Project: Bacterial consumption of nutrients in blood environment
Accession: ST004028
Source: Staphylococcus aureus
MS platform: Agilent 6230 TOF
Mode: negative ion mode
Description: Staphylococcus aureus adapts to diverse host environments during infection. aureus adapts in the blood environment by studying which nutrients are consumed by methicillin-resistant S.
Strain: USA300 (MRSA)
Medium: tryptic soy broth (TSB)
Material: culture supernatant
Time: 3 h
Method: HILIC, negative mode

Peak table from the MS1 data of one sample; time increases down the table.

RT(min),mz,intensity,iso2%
4.71,438.206,6.2e3,-
4.73,703.158,5.1e4,-
4.73,632.297,4.5e4,-
4.73,426.266,4.3e4,-
4.73,465.241,2.8e4,-
4.73,398.163,2.2e4,-
4.73,725.141,1.9e4,-
4.73,490.183,1.8e4,-
4.73,317.093,1.7e4,-
4.75,379.190,1.7e4,-
4.75,496.303,9.7e3,-
4.75,591.315,7.9e3,-
4.75,494.227,7.4e3,-
4.76,305.099,1.3e4,-
4.80,808.303,1.7e4,-
4.80,587.260,1.6e4,-
4.80,705.337,1.5e4,-
4.80,318.134,1.2e4,-
4.81,249.086,3.8e4,-
4.81,241.056,3.5e4,-
4.81,586.267,3.5e4,-
4.81,408.178,2.7e4,-
4.81,519.264,2.6e4,-
4.81,261.041,2.5e4,-
4.81,329.029,1.8e4,-
4.81,585.287,1.5e4,-
4.81,602.265,1.2e4,-
4.81,752.405,1.2e4,-
4.81,600.317,8.3e3,-
4.83,387.182,3.9e4,-
4.83,588.110,3.3e4,-
4.83,613.308,2.5e4,-
4.83,586.335,2.2e4,-
4.85,171.005,4.0e4,-
4.85,587.368,4.0e4,-
4.85,327.123,3.9e4,-
4.85,320.156,2.5e4,-
4.85,272.122,2.5e4,-
4.85,607.218,1.9e4,-
4.85,404.161,1.8e4,-
